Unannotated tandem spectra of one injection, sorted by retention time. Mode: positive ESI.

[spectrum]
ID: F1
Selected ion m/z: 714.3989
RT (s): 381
  Peak m/z  rel. int.
---------------------
  190.8578          4
  211.1528          4
  229.9514          4
  240.9747          4
  281.0961          4
  293.0777          4
  310.1661          4
  315.0611          4
  319.1228          4
  325.1664          4
  339.1789          4
  340.1969          4
  340.7959          4
  352.0010          4
  357.1959          4
  364.7629          4
  365.1227         19
  371.0978          4
  376.9931          4
  504.2462          8
  522.3049          4
  526.1824          4
  534.1719          4
  538.9442          4
  552.1925          4
  552.5723          4
  554.9766          4
  567.3376         11
  571.7548          4
  579.4625          8
  581.8432          4
  585.0341          4
  618.2617         15
  696.3975          8
  697.3658          8
  714.3994        100

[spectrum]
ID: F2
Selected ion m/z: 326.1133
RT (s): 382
  Peak m/z  rel. int.
---------------------
   48.9546         33
   57.0755         67
   59.0501         67
   70.0678         33
   79.9619         33
   84.0662         33
   88.0382         33
  110.0759         67
  126.0644         33
  132.8452         33
  136.9174         33
  169.0351         33
  179.0383         33
  193.0717         67
  203.2555         33
  203.8249         29
  203.9874         29
  210.0331         33
  211.0793        100
  212.0728         33
  229.7404         29
  233.2815         33
  233.7561         29
  234.0807         33
  236.0371         29
  238.1209         33
  240.1834         29
  240.8853         29
  242.9860         29
  243.9113         29
  244.8736         29
  245.0408         33
  281.1149         33
  291.0770         33
  298.8196         33
  323.3090         33

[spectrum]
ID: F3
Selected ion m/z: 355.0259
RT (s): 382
  Peak m/z  rel. int.
---------------------
   70.0713         16
   84.0481         16
  113.0745         16
  124.0105         16
  131.0469         32
  132.0721         16
  141.0911          8
  142.0744          8
  143.0879         32
  144.0697          8
  157.1045         16
  160.0689         40
  163.0251          8
  170.0672          8
  177.0393          8
  187.0791          8
  190.9977          8
  195.9687         16
  201.0953         32
  205.0084         16
  207.0073         16
  207.9689          8
  209.0282          8
  231.7707          8
  236.9729          8
  247.1065        100
  251.0010         32
  263.0406         16
  265.0274         24
  290.7102         16
  293.0247         16
  294.9959         54
  309.0138         53
  311.0354         16
  341.9332         16
  355.0238         52

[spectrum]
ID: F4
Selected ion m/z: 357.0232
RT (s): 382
  Peak m/z  rel. int.
---------------------
   50.9039         18
   69.8903         18
   70.0678         37
   84.0455         37
   99.0949         55
  124.0794         37
  127.0906         18
  129.1075         18
  130.0529         18
  131.0855         37
  133.0753         18
  137.9190         18
  142.0794         37
  143.0846         73
  152.0741         18
  160.0636         73
  169.1027         18
  170.0819         18
  177.0188         18
  183.1498         18
  187.0848         18
  201.0913         92
  203.1012         18
  206.9912         18
  209.0952         37
  210.0739         37
  229.1656         55
  247.1043        100
  253.0179         37
  259.2751         18
  265.2928         18
  267.0193         92
  287.9039         37
  297.0052         73
  311.0206         73
  357.0233         92

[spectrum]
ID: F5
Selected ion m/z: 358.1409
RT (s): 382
  Peak m/z  rel. int.
---------------------
   55.0187          4
   60.0838         13
   70.0678          9
   71.0760          9
   86.0988         23
   98.9858          9
  101.0307          9
  104.1093         95
  112.9296          4
  115.0904          4
  124.8790          4
  125.0047         22
  129.0979          4
  130.0241          4
  132.0656          4
  139.1845          4
  142.0844          4
  143.0896          4
  145.9516          4
  158.1049          4
  160.0671          4
  163.9055          9
  165.0789          4
  166.0699          9
  175.0609          4
  181.0296          4
  184.0810        100
  201.0973          4
  208.0013          9
  247.1021          9
  248.0994          9
  298.0039          9
  311.0057          9
  312.0128          9
  341.1099          9
  358.1421          9

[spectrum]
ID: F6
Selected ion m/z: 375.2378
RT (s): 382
  Peak m/z  rel. int.
---------------------
   68.0984         20
   70.0713         20
   84.0855         40
   86.0805         20
   87.0992         20
  104.1121         40
  112.0933         20
  115.0859         40
  116.0710         20
  126.0045         20
  129.1090         40
  130.0898         40
  143.0779         20
  147.1237         40
  156.1161         20
  163.0179         20
  169.1009         20
  170.0837         20
  175.1334         20
  184.0867         20
  186.1000         20
  201.1352        100
  201.8613         20
  209.0709         20
  220.0983         20
  229.1380         40
  237.2997         20
  242.1061         20
  244.1704         40
  245.1354         20
  247.1197         20
  260.2106         40
  269.1339         20
  286.1420         20
  304.1808         60
  341.0735         40

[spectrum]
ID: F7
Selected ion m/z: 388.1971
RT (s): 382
  Peak m/z  rel. int.
---------------------
   46.0644         22
   57.0702         15
   71.0879         15
  101.0604         22
  111.0468         42
  115.0346         64
  126.1560          7
  127.0874          7
  129.0580        100
  130.0545          7
  145.0531          7
  147.0743          7
  148.0457          7
  148.8796          7
  155.0906          7
  156.0652         15
  166.1043          7
  170.8470         15
  172.0634          7
  198.0162          7
  199.0756         15
  203.0592          7
  205.9895          7
  210.0494          7
  218.1594          7
  222.0793          7
  224.1008          7
  229.1167          7
  230.9135          7
  242.0711         15
  244.9858          7
  253.9979          7
  255.1033          7
  256.0965          7
  259.0919         22
  268.1135         15

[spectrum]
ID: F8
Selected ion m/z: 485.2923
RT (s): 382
  Peak m/z  rel. int.
---------------------
   72.0855         25
   86.0961         25
  111.0453         25
  115.0331         25
  122.8956         25
  129.1075         50
  135.1815         25
  135.8817         25
  147.0845         75
  155.0293         25
  169.1338         25
  198.0636         25
  222.1212         25
  224.7703         25
  235.1355         25
  240.1508         50
  242.1564         25
  246.1508         75
  251.1124         25
  304.3597         25
  311.2313         25
  315.2058         25
  321.2074         75
  339.2074        100
  343.7704         25
  351.1893         50
  352.0695         50
  352.1855         50
  356.2377         25
  357.2278         50
  361.0763         25
  365.0958         25
  370.1860         25
  374.2394         25
  388.1171         25
  463.9128         50

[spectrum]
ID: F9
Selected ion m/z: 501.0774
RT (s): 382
  Peak m/z  rel. int.
---------------------
  161.1910         16
  165.1006         16
  184.0753         16
  196.2246         16
  209.0119         16
  228.9678         16
  229.0976         16
  237.1158         16
  240.1834         16
  242.0908         16
  247.7365         16
  249.2341         16
  254.0920         16
  254.9934         16
  256.1752         31
  269.0970         16
  278.1585         31
  283.0764         16
  294.3663         16
  308.0510         16
  315.9648         16
  317.2276         16
  321.0638         16
  326.1149         16
  328.8820         16
  331.9885         16
  339.1711         16
  346.0463         16
  348.1409         16
  350.0078         16
  353.9628         31
  357.2278         16
  366.3644         16
  368.0341        100
  402.2418         31
  485.2909         46

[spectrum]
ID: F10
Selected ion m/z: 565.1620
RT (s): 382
  Peak m/z  rel. int.
---------------------
   88.0448         20
  104.1007         20
  128.8696         20
  132.1108         20
  134.0889         20
  163.1723         20
  164.8064         20
  166.1207         20
  183.9228         20
  187.1175         20
  201.0415         20
  203.0511         20
  231.0587         20
  256.0965         40
  258.0072         20
  258.1607         40
  259.0443         20
  290.0349         20
  291.1657         20
  293.2678         20
  299.3154         20
  299.8408         20
  300.9905         20
  302.1474         20
  304.0142         20
  306.6885         20
  308.1102         40
  308.7001         20
  325.0549         20
  361.0843         40
  381.1741         20
  394.1902         20
  396.9995         20
  436.1155        100
  490.1264         60
  547.1710         40

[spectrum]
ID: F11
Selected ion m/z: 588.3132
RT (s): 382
  Peak m/z  rel. int.
---------------------
  138.0561          3
  144.0528          3
  147.0573          3
  152.8167          3
  154.0230          3
  154.9891          3
  164.1089          3
  173.1028          3
  181.9800          3
  184.0829          3
  186.0847          3
  189.0681          3
  204.0978          7
  208.2426          3
  213.1301        100
  215.1662          3
  221.0230          3
  224.7387          3
  228.1689          7
  230.1922          3
  258.1133          3
  270.1586         10
  280.1003         14
  281.1078          7
  301.8152          3
  302.1571          3
  311.2635          3
  311.7199          3
  316.1022          3
  332.4008          3
  335.3514          3
  362.0116          7
  373.1175          3
  385.2237         17
  419.9876          3
  436.1126         10

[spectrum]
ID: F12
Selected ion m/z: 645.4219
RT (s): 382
  Peak m/z  rel. int.
---------------------
  133.0607         10
  144.8653         10
  157.0253         10
  173.9155         10
  175.8875         10
  179.8685         10
  200.1637         10
  207.9973         10
  213.1383         21
  218.9198         10
  219.1902         10
  225.0337         10
  228.1732         10
  268.7836         10
  275.2946         10
  290.7845         10
  296.0614         10
  302.1498         21
  303.1547         10
  309.1175         10
  313.7379         10
  321.0638         10
  336.1703         10
  353.4051         10
  382.7617         10
  385.2320         10
  389.0507         10
  405.9511         10
  415.1916         10
  416.6562         10
  433.9435         10
  442.2178         10
  449.1425         10
  499.3509         21
  588.3258         21
  645.4223        100

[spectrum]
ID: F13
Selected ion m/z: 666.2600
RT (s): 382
  Peak m/z  rel. int.
---------------------
  148.0423          9
  232.0939          9
  238.9892          9
  241.1013          9
  245.8863          9
  264.1770          9
  266.8907          9
  276.0600          9
  281.1903         18
  287.9588          9
  301.1393          9
  302.0472         18
  308.1053          9
  309.7034          9
  314.1936          9
  320.0750         18
  324.1358         73
  347.9128          9
  353.1357          9
  356.9967          9
  359.0203         46
  365.1281        100
  384.6585          9
  395.7851          9
  400.0491         18
  459.1153          9
  481.3331          9
  496.0651         18
  514.0704         52
  519.1653          9
  535.0882          9
  549.1782          9
  566.5914          9
  583.3154          9
  645.4188         27
  649.1373         78

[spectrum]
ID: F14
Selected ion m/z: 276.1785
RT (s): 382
  Peak m/z  rel. int.
---------------------
   56.0512          7
   60.0587         32
   70.0677         90
   72.0830          7
   74.0616         41
   86.0596          7
   88.0790          7
   95.0615          7
   97.0352          7
  100.0555         14
  102.0574         11
  112.0902         14
  113.0744          7
  114.1064          7
  115.0903         14
  116.0724         40
  126.0706          7
  130.1057         11
  138.0741         11
  144.0881         14
  146.0873         26
  156.0650          7
  157.1149          7
  158.0959         32
  160.1008          7
  173.1064          7
  175.1277        100
  195.0862          7
  196.1181          7
  199.1131          7
  213.1012          7
  216.1483          7
  224.1195          7
  232.1515         11
  259.1550         11
  276.1789         22

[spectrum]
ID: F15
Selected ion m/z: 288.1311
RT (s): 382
  Peak m/z  rel. int.
---------------------
   70.0665         17
   88.0421          6
  104.1106         12
  110.0729        100
  115.0933          6
  116.0679          3
  123.0591          6
  123.9415          3
  125.0769          3
  127.0556          3
  130.0993          3
  131.1385          3
  139.0385         12
  140.0246          3
  151.0549          3
  152.0375          3
  153.0599          3
  153.8695          3
  156.0809         54
  156.9864          3
  158.0941          6
  159.0356          3
  167.0492          3
  168.8523          3
  169.0532          3
  173.0990         12
  175.1128          6
  178.0673          3
  183.0887          3
  185.0450         23
  213.0397          3
  218.0659          3
  223.0814          3
  223.8440          3
  242.0665          9
  276.1905          6

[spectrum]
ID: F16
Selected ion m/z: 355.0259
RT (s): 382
  Peak m/z  rel. int.
---------------------
   49.9240          7
   70.0701          7
   72.0818          7
   84.0700          7
   85.0418          7
   88.0381          7
   98.0873          7
   99.0935         11
  102.0588          7
  110.0758          7
  118.0552          7
  130.0544          7
  131.0516          7
  132.0752          7
  142.0776         11
  143.0844         18
  145.0665          7
  155.0904          7
  156.0791          7
  157.1026         11
  160.0652         39
  163.0537          7
  165.8199          7
  169.1007         11
  187.0770          7
  188.0894         11
  195.9627          7
  201.0972         31
  203.1131          7
  205.0022         11
  247.0974        100
  251.0053         18
  265.0271         27
  295.0029         56
  309.0135         53
  355.0235         61

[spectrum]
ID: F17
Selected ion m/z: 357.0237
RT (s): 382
  Peak m/z  rel. int.
---------------------
   70.0665         15
   72.0854         15
  114.0584         15
  136.0930          8
  141.0993          8
  142.0759         23
  143.0844         91
  147.8199          8
  152.0670          8
  156.8561          8
  157.1149          8
  159.0959          8
  160.0705         30
  168.0971          8
  169.9663         15
  170.0854         15
  171.0545          8
  183.2333          8
  187.0808          8
  195.9430          8
  197.1251         15
  201.0991         23
  203.1030         15
  204.2101          8
  229.1633         15
  247.0996        100
  250.9919         15
  253.0109         15
  267.0237         30
  286.1608         23
  295.0053         15
  297.0001         76
  309.0110         15
  311.0128         84
  339.0130         15
  357.0203         98

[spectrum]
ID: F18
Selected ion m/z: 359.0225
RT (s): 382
  Peak m/z  rel. int.
---------------------
   43.9563         10
   47.9655         10
   70.0665         20
   84.0480         20
   86.0622         30
   99.0935         30
  116.0739         20
  131.0838         10
  132.0736         10
  141.1110         20
  142.0776         20
  143.0844         50
  152.8791         10
  160.0634         66
  177.0560         10
  182.8036         10
  184.0732         20
  186.0577         10
  189.0950         20
  194.0551         10
  199.9648         10
  201.0932         30
  203.0630         20
  208.0316         10
  208.9874         10
  211.0199         10
  240.9941         20
  247.0996        100
  255.0111         40
  267.0076         20
  269.0253         40
  297.0122         20
  298.9919         88
  313.0187         54
  341.1278         20
  359.0226         72

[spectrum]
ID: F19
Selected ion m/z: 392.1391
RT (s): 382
  Peak m/z  rel. int.
---------------------
   56.0418         33
   57.0765         33
   61.0736         33
   67.9732         33
   70.0654         33
   84.0468         67
  102.0063         33
  111.0748         33
  119.0314         33
  130.0544        100
  132.0623         33
  142.0390         67
  143.0928         33
  149.0304         67
  150.0323         67
  151.8920         33
  156.9529         33
  158.0482         33
  167.0365         33
  170.0267         67
  171.0802        100
  179.0551         67
  185.0450         33
  196.8805         33
  221.0019         33
  222.0645         33
  223.0688         33
  227.0556         67
  229.0314         33
  238.8130         33
  244.8536         33
  245.0714        100
  247.1018         33
  254.8047         33
  263.1042         33
  268.0788         33

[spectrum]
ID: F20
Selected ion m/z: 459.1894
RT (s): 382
  Peak m/z  rel. int.
---------------------
  123.0576         10
  129.1089          5
  142.0525          3
  143.0323          3
  156.0879          3
  174.9306          3
  184.0732          3
  186.0960          3
  192.0809          3
  194.0942          3
  197.1034          5
  211.0771          3
  214.9743          3
  215.1206          3
  218.1613          3
  220.0773          3
  225.0947          5
  226.0804          5
  239.0781          3
  243.1041         13
  246.1881          5
  256.0647          3
  263.1270          3
  277.1302          3
  281.7371          3
  295.1188          3
  295.2612          3
  312.1341          5
  314.3329          3
  326.0791          3
  339.1450         15
  358.1391         14
  397.2035          5
  432.8606          5
  441.1689         13
  459.1872        100

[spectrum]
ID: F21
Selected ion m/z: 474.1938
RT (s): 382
  Peak m/z  rel. int.
---------------------
   70.0618          2
   72.0842          3
   86.0974          2
   90.8773          2
   96.8871          2
  127.0002          2
  129.1073          2
  132.0461          2
  180.1097          2
  181.0672          2
  187.0597          2
  213.1299          3
  223.1171          2
  226.0783          3
  241.1818          2
  243.1413          2
  246.1925          3
  258.0544          2
  275.1568          2
  284.1317          3
  284.2644          2
  311.9454          2
  323.0282          2
  327.1280        100
  328.1557          2
  329.2718          2
  341.0317          2
  342.1356          2
  344.0724          2
  345.1420          6
  354.8726          2
  355.0262          2
  357.2327          2
  358.1258          2
  428.1717          3
  459.1872          8

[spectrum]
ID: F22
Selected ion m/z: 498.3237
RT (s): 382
  Peak m/z  rel. int.
---------------------
   60.0848         20
   95.9817         20
  110.0714         20
  120.0886         20
  128.0460         20
  130.0560         40
  134.9331         20
  138.0757         20
  166.0698         20
  171.0563         20
  193.9376         20
  196.0965         20
  201.1350         40
  211.1261         20
  213.0992         20
  215.1041         20
  216.1339         20
  234.1278         20
  248.1700         20
  251.1589         40
  259.0781         20
  277.0320         40
  286.0467         20
  287.9728         20
  299.9720         20
  304.3300         20
  316.3293         20
  327.1357        100
  344.1506         20
  345.1420         40
  352.0798         40
  352.2143         40
  352.3831         20
  385.2482         40
  480.3127         40
  498.3303         60

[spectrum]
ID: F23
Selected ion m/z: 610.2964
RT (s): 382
  Peak m/z  rel. int.
---------------------
   92.0871          4
  147.0742          2
  157.8027          2
  169.1245          2
  171.0766          2
  172.0872          2
  187.7793          2
  214.8239          2
  221.1001          6
  241.2713          2
  257.1859          2
  266.9984          2
  281.0676          4
  302.1544          2
  303.1519          4
  308.0976          6
  309.1074          6
  330.1573          2
  340.7385          2
  341.3458          2
  342.0966          2
  353.0403          2
  354.0471          2
  355.0791         12
  356.0968          2
  358.0061          2
  361.8107          2
  365.2754          2
  371.1164          2
  373.1226          2
  382.0578          2
  393.1052          2
  398.2097          2
  489.0966          4
  608.4045          4
  610.2917        100

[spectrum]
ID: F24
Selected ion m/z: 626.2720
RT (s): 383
  Peak m/z  rel. int.
---------------------
  146.8817          6
  187.0943          6
  199.0735          6
  221.0771          6
  226.1227          6
  228.7444          6
  231.0350          6
  258.1086          6
  267.0076          6
  281.0605          6
  302.1471          6
  305.2354          6
  311.9628         11
  324.0798          6
  325.1256         11
  343.8013          6
  352.0587          6
  355.0897         11
  356.1604          6
  384.2062          6
  418.9942          6
  419.9239          6
  437.0372          6
  448.0140          6
  450.0331          6
  467.7950          6
  489.0842          6
  495.9864          6
  512.8853          6
  520.3727          6
  520.7030          6
  521.0109          6
  522.8185          6
  523.2427          6
  610.2986         41
  626.2682        100

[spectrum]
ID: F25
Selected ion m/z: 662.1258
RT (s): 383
  Peak m/z  rel. int.
---------------------
   98.9592         11
  101.8885         11
  160.9020         11
  171.0233         11
  179.0588         21
  191.9251         11
  207.2215         11
  213.1258         11
  223.1003         11
  258.1108         11
  304.1952         21
  308.1050         53
  310.8195         11
  314.0838         21
  322.2709         11
  324.1482         11
  328.3416         11
  335.0912         11
  353.0641         21
  354.0682         11
  355.0262        100
  380.2826         11
  438.2779         11
  448.2133         11
  465.9305         11
  472.5763         11
  476.3323         11
  477.2407         11
  478.5095         11
  483.9416         11
  484.4611         11
  535.7576         11
  548.7693         11
  556.1355         11
  561.0681         11
  626.2611         21

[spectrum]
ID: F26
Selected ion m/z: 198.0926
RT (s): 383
  Peak m/z  rel. int.
---------------------
   54.0617         15
   56.9682         15
   69.9360         15
   70.0654         15
   71.9542         30
   81.0463         15
   81.9687         15
   84.0854         15
   95.0683         45
   98.0887         30
   98.9788        100
  107.0419         15
  122.8892         15
  124.0229         15
  135.9963         13
  137.0752         13
  139.8899         13
  141.0492         13
  142.0290         15
  144.0679         13
  145.8835         13
  146.0194         13
  146.9413         13
  147.9652         15
  148.0986         13
  151.0376         13
  152.1086         13
  153.0668         15
  153.8398         13
  155.1219         13
  158.1631         13
  161.0214         15
  161.1838         13
  162.0360         13
  163.1614         15
  193.9396         15

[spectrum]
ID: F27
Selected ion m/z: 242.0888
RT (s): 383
  Peak m/z  rel. int.
---------------------
   56.0533          1
   60.0826         15
   71.0748          8
   80.9754          2
   86.0987        100
   98.9774          4
  104.1092         34
  106.9925         11
  125.0030         20
  137.0028         43
  164.9976          5
  166.0698         43
  183.0127          5
  184.0789         75
  242.0862          3

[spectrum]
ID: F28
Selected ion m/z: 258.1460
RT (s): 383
  Peak m/z  rel. int.
---------------------
   45.0353          2
   60.0826          9
   71.0736          2
   84.0828          2
   86.0974         22
   98.9844          2
  104.1106        100
  125.0030         33
  166.0662          6
  184.0808         12

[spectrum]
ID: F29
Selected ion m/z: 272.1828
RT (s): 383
  Peak m/z  rel. int.
---------------------
   59.9052          3
   60.0587          5
   69.0678          1
   70.0665         63
   71.0736          3
   75.0311          5
   84.0854          3
   86.0987         11
   98.0595          3
   98.9886          3
  104.1106        100
  112.0947          7
  115.0918          1
  115.9271          1
  116.0769          5
  117.9590          1
  123.0544          1
  125.0046         28
  128.0699          1
  130.0897          3
  138.9574          1
  151.0600          3
  158.0959          7
  163.1506          3
  166.0662          7
  168.0188          3
  175.1277         11
  178.9911          3
  181.9913          3
  184.0808         14
  192.1198          3
  194.1334          3
  195.1235          3
  213.1361          4
  238.1164          3
  255.1570          7

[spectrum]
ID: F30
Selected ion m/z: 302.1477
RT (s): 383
  Peak m/z  rel. int.
---------------------
   58.0692          2
   68.0508          2
   70.0665          4
   84.0468          3
   86.0609        100
  104.1077          2
  107.0652          1
  110.0758          2
  112.0486          1
  116.0785          1
  118.0476          1
  128.0397          1
  130.0480          1
  132.0687         22
  140.1727          1
  142.0508          1
  143.0844         89
  147.1168          2
  153.0773          2
  154.9364          1
  156.0861          1
  163.0662          1
  164.0206          1
  169.0751          1
  171.0802         11
  173.0953          3
  175.1054          1
  181.0105          1
  183.1097          1
  185.1004          1
  187.0059          1
  188.9848          1
  195.0764          1
  196.1024          1
  199.0794          2
  245.1286         22

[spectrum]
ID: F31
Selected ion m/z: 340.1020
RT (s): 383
  Peak m/z  rel. int.
---------------------
   44.0504         13
   46.0577         13
   57.9964         13
   76.0412         13
   77.0297         13
   84.0480         27
   85.0418         40
   86.0661         40
   87.0598         13
  110.0743         13
  111.0422         13
  112.0397         13
  113.0370         13
  130.0640         13
  131.0516         67
  132.0687         53
  136.0520         13
  140.1527         13
  141.9436         13
  143.0861        100
  153.0703         13
  155.0852         40
  162.0306         13
  174.0117         13
  181.0691         67
  182.0709         13
  184.0084         13
  187.8524         13
  193.0443         13
  197.8677         13
  199.0774         13
  211.0873         13
  221.1189         13
  245.1176         27
  250.9563         13
  256.0985         27

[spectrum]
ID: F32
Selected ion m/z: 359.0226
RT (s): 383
  Peak m/z  rel. int.
---------------------
   58.0671          9
   65.9697          9
   70.0701          9
   74.0616          9
   84.0455          9
   86.0661         18
   98.0873         18
  111.0304          9
  114.0569         18
  132.0720          9
  139.9664          9
  141.1043         18
  143.0844         56
  146.0415          9
  157.1009         18
  160.0652         27
  171.0802         18
  175.1295          9
  184.9035          9
  187.0712          9
  195.1569          9
  198.8494          9
  199.9648          9
  201.0892         27
  201.9311          9
  203.1030          9
  207.0961          9
  221.0896          9
  240.9898          9
  247.1062         52
  250.7626          9
  255.0201          9
  269.0207         68
  299.0016        100
  313.0162         36
  359.0200         60

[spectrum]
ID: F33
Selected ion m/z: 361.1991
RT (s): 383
  Peak m/z  rel. int.
---------------------
   60.0456          5
   70.0665         35
   75.0567          2
  100.0527         24
  102.0559          9
  112.0917         20
  113.0744          6
  115.0888         14
  116.0739         21
  127.0905          2
  129.1153          2
  130.0528          6
  133.1012          2
  141.0676          3
  158.0977         55
  169.0642         12
  172.1149         13
  173.0971         12
  175.1258         44
  190.1245          2
  197.1073          5
  198.0931          8
  215.1227         38
  232.1472          6
  265.1415          3
  283.1471          2
  284.1460          4
  302.1569          3
  308.1544          6
  313.1729          5
  319.1802          2
  325.1788          4
  326.1603          6
  331.1897          2
  343.1866         13
  361.1988        100

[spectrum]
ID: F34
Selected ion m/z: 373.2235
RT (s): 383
  Peak m/z  rel. int.
---------------------
   60.0565          6
   70.0677         50
   84.0816          6
  100.0527         14
  101.1083          6
  102.0574          9
  112.0902         11
  115.0933          9
  116.0724         25
  129.1041         67
  130.0560          6
  133.1012          6
  136.0733          6
  141.0726          6
  145.0682          6
  155.0869          6
  157.1114          6
  158.0977         47
  169.0678          6
  172.1112         18
  173.0971          9
  175.1240         35
  181.1013          6
  187.1116          6
  190.1303          6
  197.1113          6
  198.0892         14
  215.1185         44
  232.1472         11
  240.1440          6
  244.1790          9
  274.1646          9
  302.1569          9
  326.1628          9
  343.1944         17
  361.1961        100

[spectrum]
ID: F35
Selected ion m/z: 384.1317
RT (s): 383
  Peak m/z  rel. int.
---------------------
   55.0196          1
   69.0375          1
   85.0379          1
  115.0451          2
  133.0493          1
  136.0651          2
  162.0807          3
  188.0663          2
  192.0594          3
  206.0760          2
  216.0905          1
  232.1472          1
  234.0697          8
  252.0841        100
  258.1130          1
  325.0014          2
  384.1318          5

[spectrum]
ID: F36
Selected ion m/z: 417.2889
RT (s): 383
  Peak m/z  rel. int.
---------------------
   60.0805          4
   70.0677          1
   84.0854          3
   86.0987          3
  100.1089          1
  110.0714          1
  129.1041          1
  130.0929          7
  139.9648          1
  141.0993          1
  142.0893          1
  144.1421          1
  147.1117          1
  150.0564          1
  155.0712          1
  162.0771          1
  175.1258          2
  176.1278          1
  182.0956          1
  183.1268          1
  189.1665         14
  201.1290          1
  223.9218          1
  229.1250          2
  234.0654          1
  245.1198          4
  252.0751          9
  269.1567          1
  273.1301          1
  287.1792          1
  290.1807          1
  312.2558          1
  384.1236          1
  399.2705          2
  400.2343          1
  417.2872        100

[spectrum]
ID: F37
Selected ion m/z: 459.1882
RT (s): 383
  Peak m/z  rel. int.
---------------------
  110.0758          2
  123.0576          5
  129.1089          2
  143.0340          2
  172.1130          1
  176.1073          1
  181.0937          1
  189.1703          2
  195.0038          1
  197.1133          1
  198.1109          2
  199.0655          1
  200.1456          2
  201.1290          2
  220.0794          2
  225.0968          2
  226.0825          6
  239.0846          3
  243.1019          8
  256.0985          2
  277.1466          2
  295.1164          3
  312.1267          2
  314.1336          2
  321.1215          2
  339.1424         20
  340.1240          2
  358.1444         14
  361.1481          2
  397.1811          7
  399.2873          2
  415.1569          4
  417.2757         24
  441.1659          5
  442.1701          3
  459.1842        100

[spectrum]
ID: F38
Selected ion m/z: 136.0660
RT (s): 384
  Peak m/z  rel. int.
---------------------
   42.0387          2
   45.9938          2
   48.0746          2
   49.0648          2
   52.9617          2
   53.9976          2
   55.0301          2
   55.9103          2
   56.9905          2
   58.0671          2
   59.8900          2
   61.0132          2
   61.8913          2
   62.0628          2
   65.0133          7
   65.9743          2
   67.0298          9
   74.0253          5
   76.0314          2
   76.8818          2
   77.0408          5
   81.0463          2
   82.0438          5
   82.9590          2
   83.1165          2
   86.0556          2
   90.0819          2
   90.8786          2
   91.0542          7
   92.0264         26
   94.0420          9
  109.0579          5
  118.0476          2
  119.0406        100
  120.9696          2
  136.0651         28

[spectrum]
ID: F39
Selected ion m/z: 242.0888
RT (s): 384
  Peak m/z  rel. int.
---------------------
   45.0343          2
   55.0551          1
   56.0491          2
   57.0361          1
   58.0682          1
   60.0815         15
   62.9650          1
   70.0654          1
   71.0724         15
   80.9780          2
   86.0987         97
   98.9886          3
   99.9852          2
  104.1106         36
  106.9925         15
  109.0094          1
  110.0743          1
  110.9874          1
  119.0375          3
  125.0046         30
  137.0028         58
  138.9839          1
  151.0531          1
  165.0012          6
  166.0698         57
  183.0108          4
  184.0808        100

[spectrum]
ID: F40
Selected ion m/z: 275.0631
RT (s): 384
  Peak m/z  rel. int.
---------------------
   60.0815          5
   71.0748          6
   74.0048          6
   80.9754          6
   84.0493          6
   86.1000         30
   94.9930         12
   98.9928         12
  104.1120         12
  106.9910          6
  109.0124          6
  113.0012        100
  124.9999         12
  125.9255          6
  129.0674         12
  130.0881          6
  134.0562          6
  137.0028         18
  139.0319          6
  142.0608          6
  155.0309         12
  160.9234          6
  165.0030          6
  166.0662         32
  177.0317          6
  183.0279          6
  184.0789         49
  187.9892          6
  200.0065          6
  213.1197          5
  223.9701          6
  242.0993          6
  243.7685          6
  255.1211          6
  256.1502          6
  275.0636          6

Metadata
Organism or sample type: Homo sapiens
MS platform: ABI Sciex 6600 TripleTOF
Study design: Untargeted metabolomics of MCF-7 breast cancer cells comparing control cells with YEATS4 knockdown cells. The study tests how this histone crotonylation reader affects fatty acid metabolism. Pooled QC samples were also run.
Preparation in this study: Cells extracted with acetonitrile:methanol:water 2:2:1 with labeled internal standards, homogenized, sonicated, dried, reconstituted in 50% acetonitrile; HILIC (BEH Amide) UPLC with TripleTOF 6600 IDA, positive mode.
Sample: genotype: wild type; material: breast cancer cells; strain: MCF-7; chromatography: Reversed phase; ACQUITY UPLC BEH Amide (100 x 2.1mm,1.7um)
Project: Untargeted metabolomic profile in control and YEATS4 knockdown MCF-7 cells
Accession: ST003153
